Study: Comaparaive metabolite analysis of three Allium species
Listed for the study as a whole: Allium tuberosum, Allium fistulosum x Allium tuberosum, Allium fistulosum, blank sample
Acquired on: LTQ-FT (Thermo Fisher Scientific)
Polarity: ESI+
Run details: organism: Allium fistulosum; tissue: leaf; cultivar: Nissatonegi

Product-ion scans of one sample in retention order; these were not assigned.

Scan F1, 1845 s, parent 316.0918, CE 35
133.117 | 136
229.119 | 141
261.119 | 999
266.023 | 311
269.802 | 185
271.271 | 161
272.178 | 182
273.080 | 292
274.079 | 246
275.148 | 399
280.086 | 113
281.344 | 127
288.176 | 522
295.051 | 132
295.740 | 134
297.297 | 388
298.290 | 758
308.284 | 115

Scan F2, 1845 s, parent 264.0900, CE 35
180.107 | 23
181.096 | 25
217.966 | 43
235.894 | 25
246.208 | 50
248.968 | 999
249.974 | 21
251.071 | 27

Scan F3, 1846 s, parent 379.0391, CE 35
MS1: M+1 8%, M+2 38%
309.969 | 293
311.067 | 999

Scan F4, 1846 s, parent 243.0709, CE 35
95.129 | 191
112.876 | 134
121.048 | 195
142.988 | 194
145.165 | 190
145.957 | 248
147.074 | 526
152.201 | 142
153.132 | 628
169.100 | 152
186.915 | 231
198.914 | 619
201.131 | 211
202.182 | 335
220.867 | 142
225.257 | 999
232.980 | 243
234.022 | 232

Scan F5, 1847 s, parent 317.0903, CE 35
112.970 | 171
157.157 | 133
191.224 | 222
211.260 | 113
223.067 | 258
235.071 | 107
253.073 | 211
260.891 | 212
261.998 | 156
271.127 | 948
273.780 | 529
275.857 | 930
289.048 | 217
293.722 | 219
295.805 | 102
299.295 | 999
300.692 | 146
308.160 | 214

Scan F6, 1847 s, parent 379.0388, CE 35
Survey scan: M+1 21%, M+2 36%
310.047 | 382
310.973 | 999

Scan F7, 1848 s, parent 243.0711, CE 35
113.089 | 171
121.122 | 153
144.879 | 220
147.066 | 156
153.096 | 570
154.988 | 197
187.180 | 224
195.179 | 135
197.035 | 156
199.144 | 160
201.897 | 571
213.170 | 160
215.134 | 278
225.199 | 999
226.026 | 133
228.239 | 156
230.745 | 121
233.910 | 487

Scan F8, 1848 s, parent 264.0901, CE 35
218.003 | 37
236.015 | 45
236.924 | 22
246.179 | 60
247.137 | 27
248.978 | 999
250.969 | 50
259.848 | 20

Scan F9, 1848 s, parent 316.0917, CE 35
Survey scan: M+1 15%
132.013 | 254
244.181 | 158
249.973 | 127
255.113 | 127
258.320 | 136
260.788 | 596
270.062 | 414
273.287 | 285
274.881 | 654
277.872 | 146
287.020 | 240
288.068 | 254
293.821 | 229
297.113 | 362
298.163 | 999
299.914 | 268
301.114 | 162
308.122 | 135

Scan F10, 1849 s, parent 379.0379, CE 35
309.961 | 288
310.951 | 999

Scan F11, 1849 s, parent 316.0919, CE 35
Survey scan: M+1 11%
227.136 | 122
228.255 | 142
251.103 | 219
260.945 | 590
266.144 | 163
266.957 | 113
270.242 | 559
272.042 | 187
273.132 | 999
274.889 | 274
280.011 | 154
283.864 | 271
284.880 | 168
286.330 | 136
288.094 | 420
297.320 | 272
298.222 | 599
301.963 | 308

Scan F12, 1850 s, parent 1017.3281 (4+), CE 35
612.399 | 338
799.136 | 389
872.149 | 324
939.560 | 310
974.799 | 416
980.670 | 337
1000.307 | 401
1001.403 | 291
1034.205 | 841
1133.879 | 663
1156.308 | 601
1200.645 | 339
1226.531 | 624
1235.567 | 999
1236.421 | 412
1326.339 | 291
1387.153 | 297
1491.142 | 363

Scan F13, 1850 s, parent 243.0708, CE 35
77.083 | 115
89.126 | 148
133.132 | 81
147.058 | 260
153.059 | 340
182.855 | 82
187.038 | 119
197.167 | 274
199.118 | 237
201.991 | 505
205.783 | 103
214.962 | 200
219.779 | 73
225.079 | 999
227.197 | 128
230.782 | 130
234.086 | 156
235.035 | 315

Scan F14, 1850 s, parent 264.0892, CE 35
180.001 | 33
235.775 | 36
249.000 | 999
250.095 | 36

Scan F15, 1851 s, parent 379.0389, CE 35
310.043 | 428
310.968 | 999

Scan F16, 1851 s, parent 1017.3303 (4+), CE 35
557.417 | 206
781.401 | 184
878.007 | 396
900.083 | 191
906.461 | 380
950.698 | 212
970.135 | 268
975.853 | 192
1000.478 | 231
1100.425 | 264
1127.692 | 340
1129.661 | 190
1156.348 | 409
1226.289 | 499
1227.253 | 195
1235.378 | 999
1236.376 | 353
1318.314 | 189

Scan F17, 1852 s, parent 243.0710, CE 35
70.902 | 170
112.877 | 138
146.154 | 177
153.045 | 546
157.141 | 160
158.018 | 156
161.131 | 148
169.126 | 192
185.095 | 446
199.165 | 278
201.970 | 999
207.132 | 245
212.272 | 443
214.869 | 826
222.118 | 239
225.074 | 816
226.097 | 167
227.174 | 452

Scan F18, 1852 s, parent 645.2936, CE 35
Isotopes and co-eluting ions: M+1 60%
448.093 | 37
460.178 | 46
480.115 | 31
490.268 | 39
492.151 | 214
522.171 | 51
595.224 | 39
613.129 | 999

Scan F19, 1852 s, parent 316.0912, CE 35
120.064 | 198
135.047 | 231
256.230 | 312
260.949 | 991
268.001 | 475
270.060 | 592
272.286 | 386
273.049 | 868
275.248 | 531
279.017 | 566
283.915 | 231
286.337 | 368
288.257 | 231
296.861 | 281
298.111 | 970
300.079 | 999
306.709 | 424
308.223 | 202

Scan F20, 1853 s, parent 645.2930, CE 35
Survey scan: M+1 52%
448.237 | 42
460.205 | 29
480.237 | 39
490.243 | 36
492.184 | 232
522.096 | 61
595.154 | 34
613.155 | 999

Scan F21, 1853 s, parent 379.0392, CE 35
310.011 | 299
310.984 | 999

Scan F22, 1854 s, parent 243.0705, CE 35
147.149 | 479
169.090 | 111
171.155 | 127
185.047 | 247
186.947 | 240
197.036 | 153
199.076 | 257
202.019 | 750
211.180 | 175
212.074 | 192
213.120 | 247
215.161 | 332
216.858 | 135
224.139 | 331
225.234 | 999
233.815 | 525
234.915 | 753
237.791 | 170

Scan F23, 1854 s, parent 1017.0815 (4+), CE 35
677.676 | 311
860.172 | 343
877.793 | 354
900.132 | 248
951.037 | 572
984.728 | 286
1000.152 | 999
1050.321 | 334
1083.092 | 268
1084.144 | 241
1128.557 | 268
1156.855 | 491
1200.325 | 238
1226.719 | 803
1235.417 | 363
1236.472 | 859
1283.197 | 269
1326.779 | 259

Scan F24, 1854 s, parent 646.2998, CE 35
448.225 | 26
449.124 | 28
460.200 | 24
461.214 | 30
480.002 | 49
481.214 | 35
490.236 | 44
491.363 | 51
492.238 | 144
493.262 | 149
522.166 | 57
523.173 | 46
595.080 | 27
596.204 | 32
613.177 | 751
614.164 | 999

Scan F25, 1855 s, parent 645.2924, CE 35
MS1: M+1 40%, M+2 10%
448.283 | 31
460.203 | 36
480.122 | 39
490.249 | 35
492.141 | 227
522.116 | 45
595.173 | 39
613.105 | 999

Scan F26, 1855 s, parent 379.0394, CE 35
310.001 | 314
310.990 | 999

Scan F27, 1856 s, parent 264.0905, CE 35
180.109 | 25
190.092 | 25
218.096 | 47
223.145 | 24
235.906 | 45
245.232 | 20
246.225 | 55
247.108 | 20
248.987 | 999
249.974 | 21
251.050 | 34

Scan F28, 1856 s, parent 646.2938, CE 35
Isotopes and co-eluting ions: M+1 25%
448.178 | 35
449.220 | 29
460.173 | 31
461.221 | 34
480.067 | 38
481.041 | 28
490.174 | 34
491.662 | 86
492.400 | 164
493.300 | 171
522.156 | 62
523.222 | 57
595.207 | 33
596.261 | 43
613.180 | 873
614.176 | 999
628.113 | 27

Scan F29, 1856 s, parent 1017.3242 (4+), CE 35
654.671 | 530
689.945 | 642
698.594 | 494
725.932 | 454
733.050 | 443
751.464 | 550
798.501 | 849
843.243 | 773
909.552 | 440
965.580 | 960
1000.336 | 446
1159.875 | 509
1188.948 | 433
1199.650 | 807
1227.024 | 999
1235.633 | 942
1236.261 | 506
1292.779 | 455

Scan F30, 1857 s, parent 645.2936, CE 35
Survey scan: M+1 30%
448.270 | 28
460.161 | 35
480.085 | 51
490.146 | 41
492.166 | 293
522.211 | 42
595.223 | 41
613.181 | 999
627.254 | 35

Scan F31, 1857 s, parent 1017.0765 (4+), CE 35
628.231 | 186
675.684 | 167
698.255 | 140
732.980 | 178
751.300 | 137
869.152 | 374
917.233 | 229
970.717 | 195
975.354 | 163
1149.983 | 130
1226.018 | 390
1228.286 | 149
1235.666 | 999
1271.465 | 160
1326.574 | 146
1335.151 | 290
1391.690 | 166
1913.879 | 145

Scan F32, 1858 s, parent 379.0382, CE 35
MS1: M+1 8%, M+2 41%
309.995 | 336
310.957 | 999

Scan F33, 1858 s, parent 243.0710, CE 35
123.089 | 123
127.017 | 101
146.955 | 230
148.939 | 254
153.029 | 450
158.810 | 244
180.009 | 147
197.098 | 472
199.976 | 120
201.964 | 685
207.207 | 219
208.047 | 421
215.091 | 352
220.906 | 210
221.821 | 236
222.758 | 366
225.031 | 999
234.289 | 195

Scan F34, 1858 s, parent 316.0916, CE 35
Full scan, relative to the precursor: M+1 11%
169.028 | 127
212.117 | 136
219.074 | 113
223.158 | 126
244.282 | 119
257.087 | 147
260.956 | 759
271.075 | 280
272.133 | 255
272.963 | 507
273.859 | 209
274.920 | 281
288.142 | 526
297.112 | 383
298.214 | 999
299.309 | 182
300.166 | 344
306.863 | 398

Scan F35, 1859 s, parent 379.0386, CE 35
310.046 | 397
310.966 | 999

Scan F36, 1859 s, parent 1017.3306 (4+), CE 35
780.378 | 473
877.643 | 406
906.011 | 462
935.620 | 500
1050.070 | 308
1099.679 | 624
1127.127 | 379
1128.132 | 564
1134.065 | 419
1156.330 | 509
1157.060 | 331
1191.239 | 340
1199.709 | 366
1226.992 | 422
1235.277 | 999
1283.748 | 333
1317.624 | 340
1327.241 | 726

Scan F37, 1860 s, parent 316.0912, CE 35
107.053 | 203
144.085 | 173
228.284 | 282
231.772 | 180
260.977 | 727
269.736 | 481
272.185 | 309
274.903 | 999
279.201 | 177
288.919 | 196
292.941 | 175
293.746 | 241
297.326 | 260
298.260 | 707
299.728 | 466
300.724 | 306
308.085 | 259
308.996 | 173

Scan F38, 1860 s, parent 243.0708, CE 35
85.920 | 81
102.039 | 183
119.046 | 77
131.138 | 236
133.154 | 208
169.055 | 142
179.218 | 99
183.199 | 191
187.073 | 87
197.184 | 172
201.145 | 140
201.949 | 900
203.089 | 231
221.937 | 133
224.207 | 212
225.230 | 660
235.271 | 999
236.121 | 124

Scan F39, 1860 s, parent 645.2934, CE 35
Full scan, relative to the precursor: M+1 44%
369.113 | 28
448.171 | 40
460.248 | 49
480.135 | 111
490.114 | 36
492.149 | 671
522.212 | 52
595.130 | 52
613.143 | 999
626.555 | 24
627.318 | 110

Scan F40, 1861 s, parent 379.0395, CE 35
310.005 | 351
310.999 | 999

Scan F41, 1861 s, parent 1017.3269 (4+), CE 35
563.749 | 232
790.129 | 278
853.035 | 392
860.195 | 304
877.459 | 275
975.988 | 303
999.793 | 317
1019.089 | 241
1083.131 | 328
1090.249 | 248
1127.474 | 629
1156.355 | 674
1189.226 | 501
1218.485 | 268
1226.248 | 527
1235.472 | 999
1282.878 | 270
1336.020 | 237

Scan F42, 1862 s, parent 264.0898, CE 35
180.145 | 29
184.129 | 55
190.114 | 21
218.105 | 68
220.946 | 22
222.008 | 24
222.951 | 125
235.952 | 37
246.230 | 64
247.185 | 42
249.080 | 999
250.075 | 22
251.060 | 29

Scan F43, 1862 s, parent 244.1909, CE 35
201.995 | 24
226.140 | 999

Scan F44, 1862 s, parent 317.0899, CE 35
151.176 | 180
192.899 | 221
215.048 | 204
253.176 | 167
259.103 | 168
261.046 | 365
262.135 | 184
271.144 | 754
272.969 | 318
275.924 | 641
285.251 | 357
288.995 | 316
289.942 | 193
293.266 | 232
298.347 | 522
299.107 | 999
300.966 | 395
309.176 | 166

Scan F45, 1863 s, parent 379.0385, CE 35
310.012 | 325
311.005 | 999

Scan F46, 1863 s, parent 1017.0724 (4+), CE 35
676.167 | 216
733.266 | 278
751.493 | 186
790.191 | 265
826.855 | 195
922.219 | 235
922.994 | 246
980.404 | 273
986.398 | 262
1000.538 | 199
1127.948 | 227
1159.481 | 457
1188.405 | 250
1226.754 | 999
1234.991 | 234
1235.633 | 360
1283.117 | 226
1392.165 | 230

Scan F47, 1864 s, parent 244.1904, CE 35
202.012 | 57
226.212 | 999

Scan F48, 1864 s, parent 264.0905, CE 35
222.896 | 48
235.959 | 50
248.940 | 999
249.898 | 27
255.300 | 22

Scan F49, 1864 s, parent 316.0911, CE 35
120.949 | 62
177.015 | 86
184.141 | 62
222.160 | 58
244.279 | 155
261.054 | 241
269.719 | 196
273.014 | 419
274.192 | 109
275.055 | 155
286.287 | 57
292.678 | 74
294.139 | 89
297.166 | 207
298.097 | 999
303.306 | 97
306.745 | 165
312.833 | 51

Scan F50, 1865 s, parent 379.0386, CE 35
310.012 | 308
311.004 | 999

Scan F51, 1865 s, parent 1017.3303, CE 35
552.311 | 552
613.437 | 567
667.478 | 792
690.635 | 472
728.391 | 563
733.108 | 924
781.224 | 690
818.250 | 803
822.266 | 561
855.914 | 965
865.041 | 697
917.122 | 857
927.958 | 498
951.227 | 663
958.524 | 511
970.177 | 952
975.729 | 934
999.989 | 999

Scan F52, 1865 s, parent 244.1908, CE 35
147.192 | 37
165.917 | 22
174.031 | 24
174.999 | 46
179.990 | 30
188.004 | 22
197.033 | 33
198.102 | 24
200.795 | 31
202.064 | 567
202.935 | 64
216.142 | 189
226.210 | 999
227.192 | 24
229.038 | 108

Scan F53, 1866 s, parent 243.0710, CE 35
89.114 | 138
112.884 | 172
128.959 | 77
135.153 | 94
147.037 | 183
152.928 | 126
162.896 | 112
187.243 | 108
192.971 | 159
197.003 | 144
200.112 | 90
202.193 | 429
202.917 | 90
213.198 | 202
215.048 | 213
222.013 | 371
224.856 | 848
234.806 | 999

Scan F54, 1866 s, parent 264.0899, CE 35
179.925 | 27
218.016 | 26
223.034 | 62
235.912 | 48
237.059 | 21
246.288 | 29
249.027 | 999
250.944 | 24

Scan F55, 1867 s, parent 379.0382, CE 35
310.021 | 316
311.004 | 999

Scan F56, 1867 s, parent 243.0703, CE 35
129.163 | 121
137.133 | 159
151.123 | 121
159.157 | 114
165.095 | 107
167.051 | 134
177.199 | 180
182.945 | 275
185.027 | 170
203.047 | 205
205.196 | 93
207.128 | 103
209.211 | 150
210.990 | 128
215.133 | 473
220.164 | 130
225.244 | 999
235.250 | 263

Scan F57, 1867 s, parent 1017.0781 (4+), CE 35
396.284 | 197
742.203 | 217
759.558 | 224
776.263 | 269
790.305 | 279
798.856 | 244
811.724 | 189
859.962 | 226
900.578 | 267
913.515 | 200
950.767 | 322
1000.005 | 326
1001.885 | 242
1035.597 | 241
1156.575 | 425
1200.353 | 327
1235.185 | 999
1235.868 | 428

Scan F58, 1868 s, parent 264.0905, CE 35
217.873 | 22
222.990 | 67
235.906 | 26
246.301 | 47
248.952 | 999
251.102 | 21

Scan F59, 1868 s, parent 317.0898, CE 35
205.178 | 145
255.187 | 114
261.095 | 317
262.063 | 331
271.200 | 583
272.818 | 217
275.245 | 145
275.908 | 398
281.254 | 181
288.977 | 231
294.188 | 124
295.146 | 156
296.036 | 187
298.360 | 382
299.262 | 999
301.858 | 119
307.866 | 203
309.178 | 229

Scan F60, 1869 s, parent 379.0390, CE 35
310.015 | 347
311.006 | 999
